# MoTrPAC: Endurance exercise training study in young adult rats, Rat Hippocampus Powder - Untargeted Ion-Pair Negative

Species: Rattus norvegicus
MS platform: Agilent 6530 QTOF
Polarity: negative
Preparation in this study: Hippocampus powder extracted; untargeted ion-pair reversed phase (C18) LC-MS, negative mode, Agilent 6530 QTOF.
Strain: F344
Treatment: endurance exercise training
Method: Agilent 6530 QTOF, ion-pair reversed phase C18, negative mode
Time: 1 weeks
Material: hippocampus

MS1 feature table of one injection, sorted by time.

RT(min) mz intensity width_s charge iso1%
0.17 604.969 9.7e2 7 - -
0.24 632.954 1.2e3 16 - -
0.26 482.982 9.5e2 17 - -
0.27 678.959 1.1e3 20 - -
0.30 734.910 9.3e2 17 - -
0.30 1062.020 9.1e2 29 - -
0.34 658.943 1.0e3 10 - -
0.39 217.004 1.5e3 6 - -
0.39 776.909 9.5e2 7 - -
0.40 698.949 1.0e3 14 - -
0.44 774.929 9.7e2 10 - -
0.45 621.001 9.1e2 35 - -
0.47 610.902 9.9e2 22 - -
0.60 596.956 1.0e3 29 - -
0.62 710.887 9.3e2 8 - -
0.67 576.939 1.1e3 18 - -
0.70 545.013 1.2e3 23 - -
0.70 636.884 9.3e2 6 - -
0.75 638.959 1.1e3 8 - -
0.75 634.933 9.8e2 15 - -
0.75 640.949 9.3e2 14 - -
0.77 540.972 1.2e3 42 - -
0.82 116.929 2.0e3 20 - -
0.82 656.960 1.1e3 11 - -
0.84 158.939 1.3e3 26 - -
0.84 492.957 9.2e2 13 - -
0.85 700.931 1.1e3 9 - -
0.85 965.998 9.3e2 21 - -
0.87 546.988 1.1e3 12 - -
0.87 610.910 1.1e3 19 - -
0.89 234.976 1.0e3 10 - -
0.89 482.981 9.1e2 8 - -
0.90 698.937 1.0e3 10 - -
0.92 558.957 1.2e3 6 - -
0.92 604.972 9.7e2 5 - -
0.94 340.995 9.9e2 11 - -
0.95 440.969 9.7e2 5 - -
0.99 1037.930 3.1e3 29 - -
1.00 898.948 3.4e3 4 - -
1.04 996.942 1.5e3 6 - -
1.05 1050.937 4.2e3 8 - -
1.05 1148.931 3.3e3 11 - -
1.05 1150.922 2.9e3 5 - -
1.05 970.926 2.9e3 6 - -
1.09 397.006 3.9e3 5 - -
1.09 968.937 3.6e3 8 - -
1.09 1195.940 3.3e3 8 - -
1.09 1097.954 2.9e3 8 - -
1.09 299.021 2.6e3 5 - -
1.10 684.001 3.8e3 12 - -
1.10 1097.892 3.7e3 6 2 89
1.10 1038.848 3.7e3 5 - -
1.10 1033.431 3.5e3 6 2 80
1.10 1146.945 3.4e3 5 - -
1.10 1015.951 3.4e3 5 - -
1.10 323.018 3.4e3 6 - -
1.10 999.912 3.3e3 4 1 75
1.10 1196.440 2.3e3 6 - -
1.10 846.881 2.0e3 10 - -
1.10 568.045 1.8e3 6 - -
1.12 1016.950 4.2e3 6 - -
1.12 1146.876 4.1e3 7 - -
1.12 1064.942 4.0e3 8 - -
1.12 983.936 3.9e3 8 - -
1.12 982.939 3.8e3 9 - -
1.12 748.035 3.2e3 9 - -
1.12 1139.404 3.2e3 5 2 162
1.12 1025.935 3.0e3 9 - -
1.12 602.989 3.0e3 7 - -
1.12 1081.420 2.9e3 5 - -
1.12 1040.846 2.8e3 6 - -
1.12 998.909 2.8e3 9 - -
1.12 241.008 2.7e3 6 - -
1.12 536.958 2.7e3 6 - -
1.12 979.024 2.5e3 5 - -
1.12 1165.435 2.4e3 8 2 92
1.12 486.036 2.4e3 6 - -
1.12 991.425 2.4e3 6 - -
1.12 1155.432 2.3e3 6 - -
1.12 994.996 2.3e3 6 - -
1.12 1181.964 2.3e3 8 - -
1.12 1024.441 2.3e3 5 - -
1.12 1089.412 2.2e3 5 - -
1.12 1148.443 2.1e3 8 - -
1.17 911.039 3.4e3 9 - -
1.22 242.080 1.9e3 4 - -
1.22 316.117 1.8e3 4 - -
1.24 278.982 4.1e3 4 - -
1.24 792.244 3.9e3 4 - -
1.24 286.978 2.6e3 6 - -
1.24 271.005 1.6e3 10 - -
1.25 653.118 2.1e3 5 - -
1.25 459.140 1.9e3 4 - -
1.25 521.035 1.7e3 4 - -
1.25 1016.249 1.4e3 4 - -
1.25 1033.986 1.1e3 13 - -
1.25 535.143 9.3e2 4 - -
1.27 993.305 9.3e2 6 - -
1.29 364.092 1.7e3 8 - -
1.30 601.202 3.7e3 5 - -
1.30 726.218 3.5e3 4 - -
1.30 466.124 2.7e3 5 - -
1.30 988.356 1.8e3 3 - -
1.30 470.134 1.4e3 4 - -
1.30 628.175 1.1e3 6 - -
1.30 831.255 1.0e3 7 - -
1.32 1073.394 3.9e3 6 1 39
1.32 669.340 2.0e3 5 - -
1.32 869.397 1.1e3 4 - -
1.32 81.954 1.0e3 8 - -
1.32 863.341 9.8e2 4 - -
1.34 1193.616 2.1e3 4 - -
1.34 407.201 2.0e3 4 - -
1.34 664.213 1.7e3 5 - -
1.34 1057.418 1.5e3 4 - -
1.34 669.204 1.4e3 5 - -
1.34 538.272 1.3e3 4 - -
1.34 1063.475 1.1e3 4 - -
1.34 795.280 1.0e3 6 - -
1.35 1045.010 4.1e3 7 - -
1.35 589.264 3.5e3 4 - -
1.35 1079.450 2.8e3 5 1 55
1.35 277.059 2.2e3 7 - -
1.35 283.114 1.9e3 5 - -
1.35 686.235 1.7e3 5 - -
1.35 670.266 1.5e3 5 - -
1.35 796.287 1.3e3 4 - -
1.37 430.150 1.7e3 4 - -
1.39 307.074 4.1e3 3 - -
1.39 569.215 2.9e3 4 - -
1.40 768.281 4.1e3 4 - -
1.40 265.027 3.7e3 4 - -
1.40 448.093 2.9e3 3 - -
1.40 1040.371 2.4e3 4 - -
1.40 720.181 2.1e3 4 - -
1.40 496.195 1.7e3 4 - -
1.42 909.302 3.6e3 4 - -
1.42 867.254 3.2e3 5 - -
1.42 454.145 2.8e3 6 - -
1.42 1050.320 2.7e3 4 - -
1.42 553.120 2.2e3 4 - -
1.42 543.171 1.9e3 4 - -
1.42 961.301 1.8e3 5 - -
1.42 820.280 1.8e3 6 - -
1.42 1102.316 1.4e3 6 - -
1.42 425.148 1.3e3 4 - -
1.42 847.193 1.1e3 4 - -
1.44 758.167 4.1e3 4 - -
1.44 303.013 3.4e3 19 - -
1.44 1018.222 3.1e3 4 - -
1.44 1060.269 3.1e3 6 1 37
1.44 835.159 2.7e3 5 - -
1.44 422.051 2.5e3 14 - -
1.44 1008.275 2.4e3 4 - -
1.44 915.159 2.4e3 5 - -
1.44 889.236 2.4e3 4 - -
1.44 1040.207 2.3e3 6 1 41
1.44 617.149 2.2e3 4 - -
1.44 941.235 2.1e3 4 - -
1.44 694.138 2.1e3 4 - -
1.44 1159.243 2.0e3 5 - -
1.44 774.139 1.7e3 5 - -
1.44 905.208 1.6e3 4 - -
1.44 857.143 1.6e3 5 - -
1.44 1072.302 1.4e3 4 - -
1.44 800.213 1.4e3 4 - -
1.44 1014.129 1.1e3 4 - -
1.44 1046.226 1.1e3 4 - -
1.44 633.122 1.1e3 4 - -
1.44 933.126 9.2e2 8 - -
1.45 78.960 4.2e3 14 - -
1.45 899.187 2.8e3 6 - -
1.45 1082.250 2.1e3 5 1 43
1.45 1181.223 2.0e3 5 1 47
1.45 998.158 1.8e3 4 - -
1.45 982.995 1.7e3 61 - -
1.45 1056.175 1.7e3 5 - -
1.45 789.186 1.6e3 12 1 49
1.45 1062.184 1.4e3 5 - -
1.45 1197.196 1.3e3 4 - -
1.45 1139.179 1.2e3 8 - -
1.45 116.073 1.2e3 7 - -
1.45 921.168 1.1e3 5 - -
1.45 792.105 1.0e3 7 - -
1.45 1117.189 1.0e3 5 - -
1.45 957.205 1.0e3 7 - -
1.45 1155.146 9.5e2 4 - -
1.47 1112.266 2.8e3 10 1 36
1.47 242.080 2.3e3 10 - -
1.47 967.154 2.1e3 10 1 35
1.47 1078.155 1.4e3 5 - -
1.47 1154.314 1.1e3 6 - -
1.49 830.229 2.5e3 10 1 27
1.49 931.118 2.2e3 15 - -
1.49 826.135 1.8e3 11 - -
1.49 1114.184 1.6e3 13 - -
1.49 689.210 1.4e3 10 - -
1.49 985.124 1.2e3 11 - -
1.49 993.230 1.2e3 9 - -
1.49 1109.176 1.1e3 7 - -
1.49 1150.223 1.1e3 8 - -
1.50 1092.201 3.6e3 10 1 36
1.50 951.182 3.2e3 12 1 37
1.50 784.088 3.1e3 14 - -
1.50 971.248 2.8e3 9 1 32
1.50 669.145 1.6e3 10 - -
1.50 943.074 1.4e3 14 - -
1.50 989.134 1.2e3 13 - -
1.50 1007.114 1.1e3 9 - -
1.50 1126.142 1.0e3 11 - -
1.50 502.053 1.0e3 13 - -
1.50 1172.197 9.7e2 11 - -
1.52 925.107 3.3e3 14 1 25
1.52 1066.125 3.3e3 13 1 34
1.52 506.144 3.2e3 10 - -
1.52 810.163 2.9e3 12 1 24
1.52 1127.145 2.8e3 12 1 35
1.52 947.090 2.4e3 15 - -
1.52 314.029 1.7e3 11 - -
1.52 486.079 1.6e3 15 - -
1.52 965.058 1.5e3 11 - -
1.52 1134.247 1.3e3 8 - -
1.52 802.058 1.2e3 14 - -
1.52 1148.127 1.2e3 10 - -
1.52 1030.174 9.5e2 13 - -
1.54 746.135 4.2e3 13 1 22
1.54 627.099 4.1e3 15 1 22
1.54 1072.137 2.5e3 14 - -
1.54 1108.171 2.1e3 13 - -
1.54 643.070 2.0e3 15 - -
1.54 790.100 1.6e3 18 - -
1.54 1106.078 1.4e3 14 - -
1.54 1104.079 1.3e3 14 - -
1.54 844.109 1.2e3 11 - -
1.54 973.168 1.0e3 11 - -
1.55 986.126 3.7e3 12 1 26
1.55 1024.078 2.5e3 14 - -
1.55 1130.155 1.7e3 11 - -
1.55 1150.124 1.3e3 9 1 67
1.55 318.989 1.1e3 14 - -
1.55 1150.211 1.1e3 6 - -
1.57 1088.108 2.3e3 15 1 38
1.57 1084.092 1.3e3 14 - -
1.57 760.009 1.1e3 18 - -
1.57 174.041 1.1e3 13 - -
1.59 867.089 3.5e3 15 - -
1.59 742.040 3.4e3 13 1 19
1.59 883.059 3.3e3 12 1 20
1.59 239.937 3.2e3 15 - -
1.59 1008.108 3.2e3 13 1 29
1.59 726.070 3.0e3 16 - -
1.59 1187.078 2.2e3 13 1 39
1.59 1165.097 2.1e3 12 1 45
1.59 905.043 1.9e3 15 - -
1.59 1029.174 1.9e3 12 - -
1.59 969.069 1.8e3 16 - -
1.59 318.986 1.6e3 10 - -
1.59 901.027 1.5e3 13 - -
1.59 985.038 1.2e3 12 - -
1.59 1042.047 1.1e3 14 - -
1.59 1062.025 1.1e3 14 - -
1.59 824.038 9.4e2 15 - -
1.60 585.052 3.6e3 14 - -
1.60 601.021 3.0e3 10 - -
1.60 1171.109 2.8e3 9 1 25
1.60 460.005 2.7e3 17 1 20
1.60 1046.058 2.4e3 14 1 29
1.60 889.071 2.0e3 13 1 45
1.60 1030.090 1.9e3 13 - -
1.60 563.070 1.7e3 15 - -
1.60 481.987 1.4e3 21 - -
1.60 923.011 1.1e3 14 - -
1.60 1086.010 9.9e2 18 - -
1.60 1025.077 9.3e2 10 - -
1.62 1149.127 3.5e3 13 - -
1.62 748.052 2.2e3 14 - -
1.62 806.068 2.0e3 16 - -
1.62 1052.071 1.2e3 9 - -
1.62 911.054 1.1e3 18 - -
1.62 781.992 1.1e3 18 - -
1.62 1144.031 1.0e3 8 - -
1.64 764.023 2.7e3 12 - -
1.64 623.004 2.2e3 11 - -
1.64 383.098 1.9e3 10 - -
1.64 466.014 1.8e3 11 - -
1.64 1193.095 1.7e3 11 - -
1.64 786.005 1.4e3 10 - -
1.64 770.033 1.3e3 17 - -
1.64 1128.060 1.3e3 12 - -
1.64 987.046 9.1e2 14 - -
1.65 1068.041 2.0e3 13 - -
1.65 927.023 1.6e3 11 - -
1.65 1126.056 1.5e3 8 - -
1.65 949.006 1.3e3 6 - -
1.65 921.009 1.0e3 12 - -
1.65 541.998 9.1e2 7 - -
1.67 607.032 2.6e3 14 - -
1.67 1110.090 1.6e3 16 1 37
1.67 1094.116 1.2e3 14 - -
1.67 1090.023 1.1e3 8 - -
1.67 240.937 9.7e2 6 - -
1.67 629.011 9.5e2 10 - -
1.67 801.973 9.2e2 12 - -
1.69 807.987 9.3e2 7 - -
1.70 400.985 1.1e3 8 - -
1.70 964.972 9.9e2 10 - -
1.72 243.062 1.8e3 10 - -
1.77 148.044 1.8e3 9 - -
1.77 117.929 1.6e3 15 - -
1.77 564.001 1.1e3 8 - -
1.77 1062.016 1.0e3 17 - -
1.79 111.020 1.9e3 10 - -
1.79 319.077 1.8e3 6 - -
1.79 194.907 1.3e3 12 - -
1.79 477.066 1.2e3 8 - -
1.79 573.018 1.0e3 10 - -
1.80 559.068 1.3e3 6 - -
1.80 114.934 1.1e3 14 - -
1.80 464.020 9.7e2 8 - -
1.80 1035.933 9.6e2 12 - -
1.80 483.991 9.2e2 14 - -
1.82 230.047 2.2e3 8 - -
1.82 488.014 9.8e2 9 - -
1.82 491.019 9.4e2 9 - -
1.82 634.046 9.1e2 10 - -
1.84 388.037 1.3e3 8 - -
1.84 570.015 1.1e3 9 - -
1.84 496.960 9.5e2 5 - -
1.85 470.039 1.4e3 8 - -
1.85 565.995 1.0e3 10 - -
1.87 141.018 3.1e3 12 - -
1.87 143.992 1.1e3 10 - -
1.87 554.972 9.5e2 10 - -
1.88 299.006 1.4e3 19 - -
1.88 720.977 1.4e3 20 - -
1.90 463.013 2.2e3 17 - -
1.90 656.951 1.6e3 19 - -
1.90 558.968 1.2e3 22 - -
1.90 744.984 9.7e2 14 - -
1.92 556.972 2.5e3 19 - -
1.92 480.986 2.1e3 15 - -
1.92 456.996 1.6e3 17 - -
1.92 598.955 9.9e2 11 - -
1.93 217.003 1.8e3 10 - -
1.93 574.947 1.4e3 20 - -
1.93 474.968 1.2e3 24 - -
1.93 630.891 1.1e3 11 - -
1.95 562.988 1.6e3 17 - -
1.95 736.954 9.7e2 11 - -
1.97 539.000 1.6e3 18 - -
1.97 234.975 1.2e3 24 - -
1.97 730.951 1.2e3 5 - -
1.97 381.013 1.1e3 10 - -
1.97 722.978 1.1e3 19 - -
1.97 814.931 1.0e3 11 - -
1.98 135.032 3.1e3 12 - -
1.98 510.933 1.1e3 14 - -
1.98 738.964 1.0e3 9 - -
1.98 293.051 9.7e2 4 - -
2.00 321.019 1.4e3 9 - -
2.00 732.939 1.3e3 8 - -
2.00 654.952 1.2e3 14 - -
2.00 588.954 9.1e2 10 - -
2.02 397.007 2.4e3 10 - -
2.02 545.016 1.5e3 18 - -
2.02 414.979 1.5e3 9 - -
2.02 621.001 1.4e3 13 - -
2.02 672.950 9.7e2 5 - -
2.02 533.009 9.5e2 8 - -
2.02 508.935 9.2e2 12 - -
2.03 234.957 2.2e3 12 - -
2.03 479.007 1.6e3 7 - -
2.03 496.982 1.6e3 8 - -
2.03 640.970 1.3e3 7 - -
2.03 636.984 1.1e3 9 - -
2.03 656.942 1.1e3 10 1 63
2.03 674.933 9.7e2 14 - -
2.05 638.976 1.8e3 21 - -
2.05 561.001 1.4e3 11 - -
2.07 654.964 1.8e3 10 - -
2.07 496.974 1.5e3 10 - -
2.07 574.958 1.5e3 7 - -
2.07 627.015 1.3e3 19 - -
2.07 696.987 1.2e3 13 - -
2.08 216.854 1.9e3 27 - -
2.08 374.991 9.2e2 11 - -
2.17 180.067 2.3e3 7 - -
2.17 491.132 1.6e3 11 - -
2.17 409.129 1.2e3 9 - -
2.17 536.209 1.2e3 5 - -
2.17 304.104 1.1e3 4 - -
2.17 644.210 1.0e3 8 - -
2.17 540.103 9.3e2 7 - -
2.18 486.220 2.3e3 5 - -
2.18 562.207 1.6e3 7 - -
2.18 333.142 1.6e3 10 - -
2.18 480.202 1.3e3 6 - -
2.18 568.226 1.1e3 7 - -
2.18 549.049 1.1e3 13 - -
2.18 289.184 1.0e3 5 - -
